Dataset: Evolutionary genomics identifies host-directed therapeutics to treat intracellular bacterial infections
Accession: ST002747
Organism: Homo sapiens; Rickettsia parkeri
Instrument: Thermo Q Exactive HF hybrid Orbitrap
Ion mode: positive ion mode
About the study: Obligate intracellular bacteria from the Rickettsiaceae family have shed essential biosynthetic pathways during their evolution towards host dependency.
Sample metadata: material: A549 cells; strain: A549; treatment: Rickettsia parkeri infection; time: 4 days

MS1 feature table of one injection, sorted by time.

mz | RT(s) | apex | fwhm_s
721.578 | 512 | 1.0e6 | 5
757.649 | 512 | 7.9e5 | 4
699.596 | 512 | 2.3e6 | 6
786.701 | 512 | 1.9e6 | 5
800.717 | 512 | 1.8e6 | 6
832.716 | 512 | 1.2e6 | 6
814.668 | 517 | 8.8e5 | 8
652.662 | 520 | 1.4e6 | 6
622.650 | 523 | 2.3e6 | 5
812.655 | 523 | 2.2e6 | 5
926.758 | 524 | 2.8e6 | 7
874.726 | 525 | 6.1e6 | 6
686.643 | 525 | 2.7e6 | 6
664.661 | 526 | 6.0e6 | 6
646.650 | 526 | 1.8e6 | 6
751.765 | 526 | 1.1e6 | 6
694.671 | 526 | 9.0e5 | 5
722.714 | 526 | 8.9e5 | 5
765.781 | 526 | 1.2e6 | 6
1336.929 | 526 | 9.7e5 | 7
648.666 | 526 | 1.3e6 | 6
922.724 | 527 | 1.2e6 | 6
1362.945 | 528 | 4.3e6 | 7
1367.900 | 528 | 1.6e6 | 7
967.822 | 530 | 8.6e5 | 6
838.693 | 532 | 9.5e5 | 8
1393.915 | 532 | 1.3e6 | 7
1388.961 | 533 | 3.8e6 | 7
696.651 | 533 | 1.6e6 | 6
701.606 | 533 | 1.4e6 | 6
806.760 | 534 | 8.9e5 | 6
722.666 | 535 | 6.1e6 | 6
727.622 | 535 | 3.5e6 | 6
748.682 | 536 | 2.0e6 | 7
753.637 | 537 | 9.5e5 | 6
858.694 | 538 | 2.1e6 | 6
864.708 | 538 | 1.3e6 | 10
1414.976 | 538 | 2.0e6 | 9
662.681 | 538 | 2.0e6 | 6
884.747 | 538 | 1.7e6 | 9
1054.297 | 538 | 1.2e6 | 5
1055.298 | 539 | 1.3e6 | 5
723.770 | 540 | 5.4e6 | 6
737.786 | 540 | 5.3e6 | 6
658.648 | 540 | 2.2e6 | 5
694.719 | 541 | 1.5e6 | 6
700.658 | 542 | 2.9e6 | 5
660.666 | 542 | 1.7e6 | 5
779.797 | 542 | 1.1e6 | 5
678.676 | 543 | 6.3e6 | 5
886.761 | 543 | 1.0e6 | 13
765.780 | 543 | 8.7e5 | 5
860.745 | 545 | 7.7e5 | 6
882.734 | 547 | 3.6e6 | 6
769.632 | 548 | 1.4e6 | 9
738.661 | 550 | 2.3e6 | 9
848.770 | 550 | 2.3e6 | 11
1369.914 | 550 | 2.1e6 | 7
842.700 | 550 | 8.5e5 | 5
1338.945 | 550 | 8.0e5 | 7
1418.913 | 551 | 9.5e5 | 6
1428.989 | 551 | 8.5e5 | 9
815.697 | 551 | 7.8e5 | 14
834.755 | 552 | 2.1e6 | 9
548.504 | 552 | 1.9e6 | 12
849.774 | 552 | 1.3e6 | 11
736.682 | 552 | 8.7e5 | 5
1347.934 | 552 | 1.5e6 | 6
793.706 | 552 | 1.1e6 | 12
966.755 | 552 | 4.8e6 | 5
890.723 | 552 | 1.6e6 | 9
814.692 | 552 | 1.2e6 | 10
1417.908 | 552 | 1.1e6 | 5
820.737 | 552 | 9.1e5 | 10
576.507 | 552 | 8.8e5 | 9
1395.929 | 553 | 9.1e6 | 6
1373.949 | 553 | 7.1e6 | 7
1440.990 | 553 | 4.8e6 | 6
792.700 | 554 | 3.8e6 | 12
1475.069 | 554 | 8.1e5 | 6
860.771 | 554 | 3.0e6 | 12
547.472 | 554 | 1.9e6 | 8
575.503 | 554 | 1.8e6 | 10
831.719 | 554 | 1.2e6 | 10
301.791 | 554 | 1.2e6 | 3
760.585 | 554 | 1.0e6 | 16
890.780 | 554 | 8.4e5 | 15
992.768 | 555 | 7.9e5 | 6
866.780 | 556 | 8.5e5 | 6
902.757 | 556 | 5.6e6 | 6
874.786 | 556 | 2.9e6 | 15
954.789 | 556 | 1.6e6 | 7
917.743 | 556 | 1.3e6 | 9
650.681 | 557 | 1.8e6 | 5
1467.005 | 557 | 2.6e6 | 8
916.739 | 557 | 1.9e6 | 9
819.724 | 557 | 1.3e6 | 16
892.795 | 557 | 1.2e6 | 12
1421.943 | 558 | 6.1e6 | 7
1399.964 | 558 | 4.7e6 | 7
928.773 | 558 | 4.0e6 | 7
970.839 | 558 | 2.4e6 | 5
573.488 | 558 | 8.5e5 | 8
886.787 | 558 | 1.5e6 | 15
846.754 | 558 | 1.2e6 | 13
795.648 | 559 | 1.3e6 | 19
969.835 | 559 | 3.7e6 | 6
929.776 | 559 | 2.4e6 | 7
840.707 | 560 | 5.4e6 | 6
995.851 | 560 | 7.4e5 | 6
942.755 | 561 | 1.3e6 | 14
887.790 | 562 | 1.1e6 | 14
924.801 | 562 | 8.6e5 | 7
1446.017 | 562 | 2.5e6 | 8
896.712 | 562 | 2.1e6 | 5
1129.316 | 562 | 1.3e6 | 5
1128.315 | 562 | 1.1e6 | 5
936.802 | 563 | 1.9e6 | 9
1425.979 | 563 | 1.6e6 | 7
950.817 | 563 | 2.7e6 | 9
1378.975 | 563 | 2.0e6 | 6
1493.022 | 563 | 8.1e5 | 14
1447.959 | 564 | 2.5e6 | 8
871.678 | 564 | 2.0e6 | 8
778.692 | 564 | 1.6e6 | 14
907.754 | 565 | 8.9e5 | 10
724.681 | 565 | 2.8e6 | 12
1409.944 | 565 | 1.3e6 | 7
922.786 | 565 | 1.0e6 | 8
1404.990 | 566 | 7.6e6 | 7
624.641 | 566 | 1.1e6 | 53
750.697 | 567 | 5.8e6 | 6
976.833 | 567 | 3.5e6 | 9
921.773 | 567 | 1.6e6 | 7
963.821 | 567 | 1.5e6 | 9
898.697 | 567 | 2.1e6 | 8
755.652 | 567 | 1.2e6 | 6
948.801 | 568 | 9.9e5 | 13
962.817 | 568 | 2.2e6 | 9
900.802 | 568 | 1.9e6 | 20
752.707 | 568 | 9.7e5 | 6
897.694 | 569 | 3.1e6 | 8
821.663 | 569 | 1.5e6 | 13
923.708 | 569 | 8.4e5 | 9
847.678 | 571 | 1.3e6 | 7
1431.006 | 571 | 5.5e6 | 6
901.647 | 571 | 2.2e6 | 5
781.613 | 571 | 8.4e5 | 5
1435.958 | 571 | 8.3e5 | 6
455.315 | 571 | 7.5e5 | 5
936.780 | 572 | 6.0e6 | 5
886.761 | 572 | 1.3e6 | 4
535.378 | 572 | 1.1e6 | 5
713.551 | 572 | 1.0e6 | 5
509.363 | 572 | 9.1e5 | 5
895.739 | 572 | 5.7e6 | 5
1366.975 | 572 | 3.1e6 | 5
467.316 | 572 | 1.2e6 | 5
882.199 | 572 | 1.1e6 | 1
984.763 | 572 | 1.1e6 | 5
237.112 | 572 | 1.0e6 | 5
399.253 | 572 | 8.6e5 | 5
907.726 | 573 | 3.8e6 | 6
220.175 | 573 | 2.8e6 | 5
220.182 | 573 | 2.7e6 | 5
220.433 | 573 | 1.9e6 | 5
220.426 | 573 | 1.8e6 | 5
603.441 | 573 | 1.2e6 | 5
1459.029 | 573 | 1.1e6 | 9
441.300 | 573 | 8.7e5 | 4
892.794 | 573 | 7.4e5 | 12
301.796 | 573 | 2.3e6 | 6
664.697 | 573 | 1.7e6 | 5
1399.954 | 573 | 1.2e6 | 7
645.488 | 573 | 1.1e6 | 4
577.425 | 573 | 1.0e6 | 5
671.503 | 573 | 9.9e5 | 5
523.378 | 573 | 9.6e5 | 5
879.215 | 573 | 9.0e5 | 4
591.441 | 573 | 7.6e5 | 5
921.741 | 574 | 7.0e6 | 6
1375.963 | 574 | 3.4e6 | 7
1457.021 | 574 | 2.1e6 | 8
1396.001 | 575 | 3.8e6 | 7
1376.967 | 575 | 3.2e6 | 6
926.817 | 575 | 1.9e6 | 15
920.824 | 575 | 8.5e5 | 7
1425.968 | 575 | 6.4e6 | 7
740.676 | 575 | 5.9e6 | 5
1470.025 | 575 | 5.8e6 | 15
804.708 | 575 | 3.4e6 | 15
1397.944 | 575 | 3.3e6 | 7
912.804 | 575 | 1.8e6 | 7
888.775 | 575 | 1.6e6 | 4
1002.849 | 575 | 1.3e6 | 15
988.833 | 575 | 1.2e6 | 8
810.754 | 575 | 1.0e6 | 4
914.799 | 575 | 9.8e5 | 5
959.781 | 575 | 9.6e5 | 4
301.787 | 576 | 1.6e6 | 9
1503.099 | 576 | 1.4e6 | 7
355.009 | 576 | 9.9e5 | 8
1419.801 | 576 | 8.8e5 | 3
575.503 | 577 | 7.3e6 | 9
1469.021 | 577 | 6.0e6 | 15
850.785 | 577 | 5.3e6 | 8
1426.970 | 577 | 2.1e6 | 8
354.744 | 577 | 1.5e6 | 7
354.995 | 577 | 1.3e6 | 7
1489.085 | 577 | 1.2e6 | 5
354.758 | 577 | 1.2e6 | 7
1523.053 | 577 | 1.1e6 | 5
1038.848 | 577 | 1.0e6 | 5
924.798 | 577 | 7.4e5 | 8
836.770 | 577 | 7.3e6 | 8
805.711 | 577 | 1.6e6 | 15
808.728 | 577 | 1.3e6 | 8
913.807 | 577 | 1.3e6 | 5
771.647 | 577 | 1.2e6 | 9
522.460 | 577 | 1.1e6 | 11
927.820 | 577 | 1.1e6 | 16
603.534 | 577 | 1.0e6 | 10
495.441 | 577 | 9.2e5 | 9
1419.212 | 577 | 9.0e5 | 6
1052.862 | 577 | 8.1e5 | 5
830.723 | 578 | 3.3e6 | 16
822.747 | 578 | 2.5e6 | 13
1542.370 | 578 | 9.7e5 | 5
1009.799 | 578 | 8.0e5 | 4
1078.880 | 578 | 7.7e5 | 5
796.722 | 578 | 1.1e6 | 8
577.513 | 578 | 8.0e5 | 8
833.736 | 579 | 4.7e6 | 11
493.425 | 579 | 9.8e5 | 6
877.805 | 579 | 8.3e6 | 11
865.797 | 579 | 8.4e5 | 8
1541.367 | 579 | 8.0e5 | 7
880.737 | 580 | 1.7e6 | 5
792.794 | 580 | 9.1e5 | 10
834.747 | 580 | 2.9e6 | 11
1567.381 | 580 | 1.4e6 | 7
1427.994 | 581 | 6.6e6 | 9
864.793 | 581 | 3.4e6 | 9
878.809 | 581 | 3.3e6 | 10
521.456 | 581 | 3.2e6 | 12
1593.399 | 581 | 1.2e6 | 7
1529.116 | 581 | 7.5e5 | 8
1449.972 | 581 | 5.7e6 | 8
848.769 | 581 | 4.8e6 | 12
907.759 | 581 | 2.6e6 | 9
1495.037 | 581 | 1.9e6 | 15
601.519 | 581 | 1.9e6 | 8
835.756 | 581 | 1.1e6 | 11
813.638 | 581 | 1.0e6 | 11
301.792 | 582 | 3.2e6 | 9
519.441 | 582 | 8.4e5 | 10
797.663 | 582 | 4.0e6 | 11
875.788 | 582 | 3.2e6 | 12
831.726 | 582 | 2.2e6 | 15
821.736 | 583 | 8.4e6 | 12
906.755 | 583 | 4.2e6 | 10
301.797 | 583 | 1.3e6 | 3
818.651 | 583 | 8.5e5 | 9
547.472 | 584 | 4.0e6 | 14
1202.336 | 584 | 1.3e6 | 4
903.820 | 584 | 1.0e7 | 12
839.653 | 584 | 1.4e6 | 11
638.656 | 584 | 1.3e6 | 34
1475.053 | 585 | 1.1e6 | 7
874.785 | 585 | 4.9e6 | 12
1475.988 | 585 | 1.9e6 | 9
823.678 | 585 | 7.2e6 | 12
840.655 | 585 | 9.6e5 | 9
944.770 | 586 | 9.2e6 | 13
1407.006 | 586 | 4.0e6 | 6
856.739 | 586 | 3.5e6 | 13
904.824 | 586 | 3.4e6 | 11
932.769 | 586 | 1.5e6 | 12
880.718 | 586 | 8.2e5 | 7
1454.010 | 586 | 2.4e6 | 7
301.796 | 586 | 2.3e6 | 3
1023.882 | 586 | 8.4e5 | 6
573.488 | 587 | 1.2e6 | 19
933.773 | 588 | 9.4e5 | 13
970.786 | 588 | 7.6e6 | 7
1415.994 | 589 | 1.9e6 | 6
1437.974 | 589 | 1.9e6 | 7
1497.053 | 590 | 4.2e6 | 9
938.818 | 590 | 2.3e6 | 7
424.363 | 590 | 1.2e6 | 28
928.832 | 590 | 9.8e6 | 18
849.694 | 591 | 5.5e6 | 12
952.832 | 591 | 2.8e6 | 7
873.696 | 591 | 2.0e6 | 5
865.668 | 591 | 9.6e5 | 15
780.708 | 591 | 4.1e6 | 11
899.710 | 592 | 7.0e6 | 6
979.851 | 592 | 5.8e6 | 9
1460.041 | 592 | 5.2e6 | 7
1463.993 | 592 | 7.6e5 | 7
964.833 | 592 | 6.6e6 | 10
851.699 | 592 | 1.1e6 | 12
329.005 | 592 | 7.8e5 | 25
223.684 | 593 | 8.6e5 | 10
978.848 | 593 | 8.1e6 | 9
925.726 | 593 | 6.7e6 | 6
1459.037 | 593 | 5.6e6 | 7
901.718 | 593 | 1.7e6 | 6
915.684 | 593 | 1.5e6 | 7
223.691 | 593 | 8.6e5 | 9
1523.067 | 594 | 8.3e5 | 8
951.820 | 594 | 1.5e6 | 10
941.700 | 595 | 1.4e6 | 8
1395.007 | 595 | 5.8e6 | 6
900.800 | 595 | 3.1e6 | 18
977.837 | 595 | 1.9e6 | 9
526.431 | 595 | 9.1e5 | 53
1524.073 | 595 | 8.3e5 | 6
1004.864 | 596 | 9.0e6 | 9
996.801 | 596 | 5.7e6 | 15
1022.817 | 596 | 4.4e6 | 6
1425.974 | 596 | 2.6e6 | 7
883.758 | 596 | 2.2e6 | 18
958.786 | 596 | 1.3e6 | 10
951.742 | 596 | 9.7e5 | 10
230.446 | 596 | 9.0e5 | 7
230.439 | 596 | 7.4e5 | 8
766.581 | 596 | 1.1e6 | 175
914.818 | 597 | 9.5e6 | 18
1403.995 | 597 | 3.8e6 | 8
976.833 | 597 | 2.7e6 | 9
1485.052 | 597 | 1.3e6 | 7
230.188 | 597 | 1.2e6 | 8
990.849 | 597 | 9.2e6 | 9
882.755 | 597 | 3.8e6 | 16
961.798 | 597 | 3.1e6 | 8
301.793 | 597 | 2.3e6 | 2
230.195 | 597 | 1.2e6 | 9
959.789 | 597 | 9.4e5 | 6
984.802 | 597 | 7.3e5 | 9
901.804 | 598 | 1.8e6 | 19
1453.999 | 598 | 4.0e6 | 9
827.733 | 598 | 1.4e6 | 5
604.538 | 598 | 1.4e6 | 11
1531.131 | 598 | 1.2e6 | 6
987.813 | 598 | 1.0e6 | 7
778.728 | 598 | 9.6e5 | 6
1030.880 | 599 | 2.3e6 | 8
361.752 | 599 | 1.2e6 | 7
726.697 | 599 | 1.1e6 | 3
362.003 | 599 | 9.9e5 | 8
1016.865 | 599 | 2.9e6 | 7
361.766 | 599 | 9.9e5 | 7
940.833 | 600 | 1.0e7 | 8
1451.988 | 600 | 9.0e6 | 7
603.535 | 600 | 3.3e6 | 10
912.793 | 600 | 2.2e6 | 7
826.729 | 600 | 2.0e6 | 5
1532.136 | 600 | 1.0e6 | 6
1446.825 | 600 | 1.0e6 | 5
362.017 | 600 | 9.3e5 | 9
837.694 | 600 | 9.2e5 | 8
1517.116 | 600 | 9.0e5 | 8
1002.849 | 600 | 8.8e5 | 7
1447.250 | 600 | 7.8e5 | 6
954.848 | 600 | 8.4e6 | 10
926.816 | 600 | 3.0e6 | 9
854.751 | 600 | 9.8e5 | 6
752.713 | 601 | 2.6e6 | 5
1518.118 | 601 | 9.4e5 | 6
966.848 | 601 | 5.1e6 | 9
852.744 | 602 | 5.0e6 | 6
980.864 | 602 | 4.3e6 | 12
875.710 | 602 | 2.5e6 | 15
879.765 | 602 | 1.5e6 | 12
859.758 | 603 | 8.4e6 | 15
714.618 | 603 | 5.4e6 | 5
838.786 | 603 | 3.3e6 | 5
824.764 | 603 | 1.6e6 | 2
1276.353 | 603 | 7.7e5 | 4
301.793 | 603 | 3.6e6 | 8
852.799 | 604 | 3.1e6 | 5
1479.010 | 604 | 2.6e6 | 7
952.775 | 604 | 1.8e6 | 5
815.654 | 604 | 1.1e6 | 7
794.793 | 604 | 8.5e5 | 5
313.143 | 604 | 7.4e5 | 8
908.770 | 604 | 7.5e6 | 12
1456.025 | 604 | 4.0e6 | 6
369.351 | 604 | 2.2e6 | 6
837.772 | 604 | 1.1e6 | 7
495.441 | 605 | 1.5e6 | 5
771.716 | 605 | 8.2e5 | 4
978.792 | 605 | 7.9e5 | 4
773.663 | 605 | 7.5e5 | 4
1478.003 | 605 | 2.4e6 | 8
1571.412 | 605 | 1.9e6 | 4
851.786 | 605 | 2.5e6 | 8
1008.887 | 605 | 8.7e5 | 7
1576.367 | 605 | 8.1e5 | 4
